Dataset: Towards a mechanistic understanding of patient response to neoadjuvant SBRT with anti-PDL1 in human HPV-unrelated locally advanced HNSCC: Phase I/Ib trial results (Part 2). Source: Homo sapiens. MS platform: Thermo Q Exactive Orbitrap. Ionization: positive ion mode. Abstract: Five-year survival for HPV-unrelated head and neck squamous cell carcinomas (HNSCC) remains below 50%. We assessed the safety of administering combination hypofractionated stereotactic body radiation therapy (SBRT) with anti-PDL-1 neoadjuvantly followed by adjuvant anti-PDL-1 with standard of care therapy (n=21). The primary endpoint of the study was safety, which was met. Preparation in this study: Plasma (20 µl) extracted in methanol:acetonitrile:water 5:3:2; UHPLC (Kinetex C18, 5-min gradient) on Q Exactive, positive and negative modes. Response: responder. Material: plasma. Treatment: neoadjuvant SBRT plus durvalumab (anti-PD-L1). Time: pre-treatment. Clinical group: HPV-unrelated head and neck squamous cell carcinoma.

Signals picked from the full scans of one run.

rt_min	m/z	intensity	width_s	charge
0.60	81.520	6.1e7	3	-
0.60	82.537	5.0e7	3	1
0.60	123.040	4.7e7	3	1
0.60	143.997	2.7e7	3	1
0.60	139.018	2.1e7	3	1
0.60	97.991	2.1e7	3	1
0.60	70.013	1.8e7	3	-
0.60	128.019	1.6e7	3	1
0.60	255.944	1.3e7	3	1
0.60	73.532	1.3e7	3	-
0.60	79.018	1.3e7	4	-
0.60	110.009	1.1e7	3	1
0.60	239.966	1.1e7	3	1
0.60	280.993	7.9e6	3	1
0.60	84.960	7.8e6	3	-
0.60	91.027	7.8e6	3	-
0.60	83.536	7.7e6	3	-
0.60	152.036	7.5e6	3	1
0.60	100.024	7.0e6	3	1
0.60	208.039	6.9e6	3	1
0.60	83.037	6.7e6	3	-
0.60	164.067	6.2e6	3	1
0.60	124.041	5.8e6	3	1
0.60	296.970	5.4e6	3	1
0.60	82.014	4.7e6	3	1
0.60	141.051	4.2e6	3	1
0.60	257.977	3.9e6	3	1
0.60	265.015	3.8e6	3	1
0.60	102.970	3.7e6	3	-
0.60	82.022	3.6e6	3	-
0.60	83.039	3.3e6	3	-
0.60	116.002	3.0e6	3	-
0.60	192.062	2.8e6	3	1
0.60	214.917	2.6e6	3	-
0.60	232.928	2.3e6	3	1
0.60	120.981	2.3e6	3	-
0.60	241.999	2.2e6	2	1
0.60	185.023	2.1e6	3	-
0.60	171.006	1.8e6	3	1
0.60	74.531	1.8e6	2	-
0.60	273.954	1.7e6	3	-
0.60	369.924	1.7e6	3	1
0.60	88.023	1.7e6	4	-
0.60	216.950	1.6e6	3	1
0.60	129.979	1.5e6	3	-
0.60	169.046	1.4e6	3	1
0.60	385.901	1.4e6	3	1
0.60	74.032	1.3e6	3	-
0.60	223.989	1.2e6	3	1
0.60	198.940	8.9e5	3	-
0.60	146.030	8.5e5	3	-
0.60	180.044	8.0e5	4	-
0.60	147.516	7.9e5	2	-
0.60	91.542	7.9e5	3	-
0.60	162.007	7.8e5	3	-
0.60	118.035	7.6e5	3	-
0.60	245.915	7.5e5	3	-
0.60	234.961	7.0e5	3	-
0.60	250.938	6.9e5	3	-
0.60	165.067	6.8e5	3	-
0.60	74.033	6.6e5	3	-
0.60	147.990	6.4e5	3	-
0.60	168.010	6.0e5	3	2
0.60	259.937	5.5e5	3	-
0.60	213.018	5.3e5	3	-
0.60	458.855	4.9e5	2	-
0.60	159.017	4.8e5	3	-
0.60	142.052	4.4e5	3	-
0.60	105.003	4.3e5	3	-
0.60	170.066	4.2e5	3	-
0.60	165.051	4.2e5	3	-
0.60	299.970	3.9e5	3	-
0.60	328.897	3.8e5	2	-
0.60	97.534	3.5e5	3	-
0.60	99.531	1.2e7	4	-
0.60	111.039	1.2e7	4	-
0.60	147.113	1.1e7	3	1
0.60	133.097	5.4e6	2	1
0.60	130.086	4.4e6	3	1
0.60	94.547	3.5e6	3	-
0.60	116.071	2.6e6	2	-
0.60	111.541	8.7e5	4	-
0.60	115.087	7.4e5	3	-
0.60	91.524	6.9e5	3	-
0.60	231.065	6.7e5	2	-
0.60	355.074	5.8e5	2	-
0.60	84.038	4.3e5	3	-
0.60	217.049	3.6e5	2	-
0.61	156.077	3.0e6	3	-
0.61	146.165	8.5e5	3	-
0.61	266.927	8.0e5	2	-
0.61	307.954	6.6e5	2	-
0.61	203.223	4.7e5	2	-
0.61	282.905	1.7e6	2	-
0.61	334.914	1.0e6	2	1
0.61	323.931	8.8e5	2	-
0.61	402.902	5.9e5	2	-
0.61	412.862	4.9e5	1	-
0.61	548.837	4.4e5	1	-
0.61	480.849	4.1e5	1	-
0.61	464.873	3.5e5	1	-
0.62	152.947	2.2e6	2	-
0.62	193.974	1.8e6	2	-
0.62	350.892	1.7e6	2	-
0.62	272.944	1.3e6	2	1
0.62	418.879	1.2e6	2	-
0.62	204.957	1.0e6	2	1
0.62	486.866	8.3e5	1	-
0.62	554.853	6.4e5	1	-
0.62	366.866	4.6e5	1	-
0.62	170.958	4.5e5	2	-
0.62	622.841	4.5e5	1	-
0.62	434.853	4.4e5	1	-
0.62	470.889	4.1e5	1	-
0.62	502.840	3.9e5	1	-
0.62	690.828	3.8e5	1	-
0.62	288.921	7.1e6	2	1
0.62	220.934	7.1e6	2	1
0.62	304.896	4.5e6	2	1
0.62	356.909	2.5e6	2	1
0.62	424.896	2.4e6	2	-
0.62	372.883	1.8e6	1	-
0.62	440.870	1.8e6	2	-
0.62	492.883	1.3e6	2	-
0.62	508.857	1.2e6	2	-
0.62	320.869	1.1e6	2	-
0.62	560.870	1.1e6	2	-
0.62	576.845	9.2e5	2	-
0.62	185.115	9.1e5	4	-
0.62	644.832	8.5e5	2	-
0.62	628.858	8.1e5	1	-
0.62	236.908	6.7e5	2	-
0.62	340.932	6.3e5	2	-
0.62	456.844	6.2e5	2	-
0.62	712.820	5.7e5	2	-
0.62	696.845	5.7e5	2	-
0.62	780.806	5.5e5	1	-
0.62	524.831	4.9e5	2	-
0.62	408.919	4.6e5	2	-
0.62	660.806	4.3e5	2	-
0.62	764.833	4.0e5	1	-
0.62	592.819	3.9e5	2	-
0.62	728.794	3.9e5	2	-
0.62	388.857	3.8e5	2	-
0.63	191.077	1.6e6	2	1
0.63	177.061	1.4e6	2	-
0.63	169.095	8.8e5	3	-
0.63	207.051	6.6e5	2	-
0.63	327.051	5.8e5	2	-
0.63	155.079	5.8e5	3	-
0.63	313.035	4.4e5	2	-
0.63	343.025	3.9e5	2	-
0.63	498.900	2.7e6	2	1
0.63	650.849	2.0e6	2	1
0.63	566.888	1.7e6	2	1
0.63	718.837	1.4e6	1	-
0.63	634.875	1.1e6	2	-
0.63	802.798	1.0e6	1	1
0.63	786.824	8.5e5	1	-
0.63	702.863	7.9e5	2	-
0.63	870.786	7.6e5	1	-
0.63	854.812	6.3e5	1	-
0.63	193.035	4.8e5	2	-
0.63	770.851	4.5e5	2	-
0.63	938.773	4.2e5	1	-
0.64	242.925	4.3e7	2	1
0.64	226.951	4.3e7	2	1
0.64	90.977	3.5e7	2	1
0.64	258.899	1.7e7	2	1
0.64	122.924	1.7e7	2	1
0.64	158.964	1.4e7	2	1
0.64	378.900	9.5e6	2	1
0.64	106.950	8.4e6	2	-
0.64	446.887	7.4e6	2	1
0.64	174.938	6.8e6	2	1
0.64	310.912	6.5e6	2	1
0.64	362.926	6.4e6	2	1
0.64	394.874	6.3e6	2	1
0.64	462.861	5.5e6	2	1
0.64	274.873	5.1e6	1	-
0.64	430.913	5.1e6	2	1
0.64	326.886	4.5e6	1	1
0.64	514.874	4.4e6	2	1
0.64	190.912	4.2e6	2	-
0.64	294.939	3.5e6	2	1
0.64	530.848	3.4e6	2	-
0.64	582.862	2.8e6	2	1
0.64	598.836	2.5e6	2	1
0.64	478.835	2.3e6	1	-
0.64	410.847	2.1e6	1	-
0.64	666.823	1.8e6	2	1
0.64	734.811	1.6e6	1	1
0.64	546.822	1.4e6	2	-
0.64	614.810	1.3e6	2	1
0.64	342.860	1.2e6	1	-
0.64	682.798	1.2e6	2	1
0.64	750.785	1.0e6	2	-
0.64	189.160	1.0e6	3	-
0.64	276.871	9.8e5	1	-
0.64	161.128	6.9e5	4	-
0.64	206.886	6.4e5	1	-
0.64	886.760	6.3e5	1	-
0.64	818.773	6.3e5	1	-
0.64	316.878	6.1e5	1	-
0.64	200.041	5.7e5	3	-
0.64	108.949	5.5e5	2	-
0.64	192.910	5.4e5	1	-
0.64	178.059	5.0e5	3	-
0.64	494.809	5.0e5	1	-
0.64	480.833	4.8e5	1	-
0.64	698.773	4.7e5	1	-
0.64	170.092	4.6e5	4	-
0.64	532.846	4.6e5	1	-
0.64	412.846	4.4e5	1	-
0.64	562.797	4.3e5	1	-
0.64	216.014	3.8e5	2	-
0.64	79.990	3.8e5	2	-
0.64	132.003	3.7e5	2	-
0.64	630.786	3.6e5	1	-
0.64	766.760	3.5e5	2	-
0.64	290.847	3.5e5	1	-
0.64	368.871	2.1e6	1	-
0.64	436.858	1.8e6	1	-
0.64	352.897	1.2e6	1	-
0.64	504.846	1.2e6	1	-
0.64	724.780	5.5e5	1	-
0.65	232.896	9.5e6	1	-
0.65	216.923	7.1e6	1	-
0.65	248.870	5.8e6	1	-
0.65	234.894	3.8e6	1	-
0.65	296.066	1.0e6	2	-
0.65	148.935	6.3e5	1	-
0.66	104.107	4.9e7	1	1
0.66	96.922	1.2e7	1	-
0.66	112.896	1.1e7	1	-
0.66	80.948	1.0e7	2	-
0.66	114.893	5.2e6	1	-
0.66	191.040	3.8e6	1	-
0.66	98.919	3.6e6	1	-
0.66	82.945	3.5e6	2	-
0.66	169.058	3.2e6	2	-
0.66	164.930	2.9e6	2	-
0.66	180.904	2.7e6	2	-
0.66	207.014	2.3e6	1	-
0.66	222.868	1.9e6	1	-
0.66	203.150	1.4e6	1	-
0.66	224.865	1.3e6	1	-
0.66	206.894	1.2e6	1	-
0.66	134.019	1.1e6	1	-
0.66	196.878	1.1e6	2	-
0.66	280.092	1.0e6	2	-
0.66	156.042	7.5e5	1	-
0.66	140.068	6.2e5	2	-
0.66	150.014	5.9e5	2	-
0.66	116.891	4.9e5	1	-
0.66	151.048	4.8e5	1	-
0.66	222.988	3.8e5	1	-
0.66	162.112	1.6e8	2	1
0.66	90.055	1.6e7	1	1
0.66	147.076	1.0e7	2	1
0.66	148.060	6.6e6	2	1
0.66	120.065	3.6e6	2	-
0.66	142.948	2.3e6	2	-
0.66	185.032	2.2e6	1	-
0.66	169.986	1.2e6	2	-
0.66	176.103	1.2e6	2	-
0.66	192.024	1.1e6	1	-
0.66	138.907	1.0e6	1	-
0.66	148.004	1.0e6	2	-
0.66	102.053	9.4e5	3	-
0.66	164.029	9.4e5	1	-
0.66	84.044	8.2e5	4	-
0.66	106.050	7.8e5	2	-
0.66	198.085	7.6e5	1	-
0.66	185.960	7.5e5	2	-
0.66	140.903	7.0e5	1	-
0.66	214.059	6.9e5	1	-
0.66	238.862	5.9e5	2	-
0.66	207.998	5.6e5	1	-
0.66	118.061	5.1e5	1	-
0.66	454.957	5.1e5	1	-
0.66	222.888	4.7e5	1	-
0.66	170.854	4.6e5	1	-
0.66	214.051	4.6e5	1	-
0.66	214.006	4.6e5	1	-
0.66	163.110	4.5e5	1	-
0.66	133.061	4.4e5	2	-
0.66	172.851	3.7e5	1	-
0.66	264.972	3.6e5	1	-
0.66	298.052	3.5e5	3	-
0.67	114.066	2.2e7	2	1
0.67	76.076	7.8e6	1	-
0.67	98.984	6.7e6	1	-
0.67	375.017	3.9e6	1	1
0.67	359.043	3.6e6	1	-
0.67	94.065	1.4e6	1	-
0.67	126.022	1.3e6	2	-
0.67	390.991	1.2e6	1	-
0.67	432.976	1.2e6	1	-
0.67	242.562	8.7e5	1	-
0.67	417.002	8.4e5	1	-
0.67	79.042	4.1e5	3	-
0.67	203.052	3.7e5	3	-
0.67	132.077	4.1e7	2	1
0.67	337.061	1.4e7	2	1
0.67	353.035	1.1e7	2	1
0.67	129.066	8.7e6	2	1
0.67	146.118	5.1e6	1	1
0.67	74.060	3.6e6	2	-
0.67	80.049	3.3e6	2	1
0.67	667.107	1.7e6	1	1
0.67	369.009	1.6e6	2	-
0.67	651.134	1.4e6	1	-
0.67	74.096	1.2e6	1	-
0.67	82.065	1.2e6	2	-
0.67	239.063	1.1e6	1	-
0.67	276.119	7.0e5	2	-
0.67	257.073	5.8e5	2	-
0.67	484.116	5.2e5	2	-
0.67	683.081	4.5e5	2	-
0.67	133.074	4.0e5	2	-
0.68	315.079	3.0e8	4	1
0.68	331.053	8.8e7	4	1
0.68	138.055	9.4e6	2	1
0.68	205.118	9.2e6	2	1
0.68	629.152	7.0e6	4	1
0.68	645.126	4.1e6	4	1
0.68	102.066	1.0e6	2	-
0.68	179.048	7.4e5	2	-
0.68	661.101	6.8e5	4	1
0.68	121.072	5.8e5	1	-
0.68	191.102	5.4e5	4	-
0.68	943.224	4.1e5	1	-
0.68	122.027	3.9e5	2	-
0.68	293.097	1.3e9	2	1
0.68	116.070	1.2e8	1	1
0.68	249.108	2.9e7	2	1
0.68	160.060	2.2e7	2	1
0.68	132.066	1.1e7	2	1
0.68	144.102	1.0e7	2	1
0.68	235.092	9.7e6	15	1
0.68	217.082	7.8e6	2	1
0.68	70.065	6.4e6	1	1
0.68	607.170	4.6e6	3	1
0.68	102.055	4.0e6	2	1
0.68	102.128	1.7e6	2	-
0.68	623.144	1.6e6	3	1
0.68	175.108	1.6e6	2	-
0.68	915.234	1.1e6	2	1
0.68	348.071	9.0e5	2	-
0.68	899.260	7.9e5	2	1
0.68	193.097	7.4e5	2	-
0.68	231.098	5.3e5	2	-
0.68	219.097	5.1e5	2	-
0.68	175.031	4.0e5	3	-
0.68	153.139	3.6e5	1	-
0.68	176.128	3.6e5	1	-
0.69	118.086	1.1e8	2	1
0.69	132.102	7.7e7	1	1
0.69	204.123	5.9e7	1	1
0.69	72.081	2.7e7	1	1
0.69	86.096	2.3e7	1	1
0.69	166.086	2.2e7	2	1
0.69	182.081	1.4e7	1	1
0.69	130.050	9.0e6	3	1
0.69	160.133	7.9e6	1	1
0.69	130.086	7.8e6	1	1
0.69	169.035	6.5e6	2	1
0.69	585.188	5.1e6	2	1
0.69	137.046	4.4e6	2	-
0.69	136.076	4.2e6	2	1
0.69	229.154	4.1e6	1	1
0.69	218.138	4.0e6	1	-
0.69	165.055	3.1e6	2	1
0.69	263.123	2.6e6	2	-
0.69	150.058	2.6e6	1	-
0.69	307.113	2.3e6	2	-
0.69	186.112	1.8e6	2	-
0.69	158.117	1.7e6	2	-
0.69	232.154	1.3e6	2	-
0.69	203.139	1.3e6	1	-
0.69	123.044	1.3e6	2	-
0.69	148.097	1.3e6	1	-
0.69	215.016	1.3e6	2	-
0.69	307.082	1.3e6	1	-
0.69	144.982	1.2e6	1	-
0.69	88.039	1.2e6	6	-
0.69	877.279	1.1e6	2	1
0.69	147.044	8.7e5	2	-
0.69	146.027	8.4e5	1	-
0.69	229.118	8.0e5	1	-
0.69	188.128	7.5e5	1	-
0.69	173.092	7.3e5	2	-
0.69	241.154	7.2e5	2	-
0.69	177.102	6.9e5	1	-
0.69	146.980	6.9e5	1	-
0.69	133.032	6.3e5	1	-
0.69	119.016	5.4e5	1	-
0.69	119.049	4.9e5	1	-
0.69	189.123	4.3e5	2	-
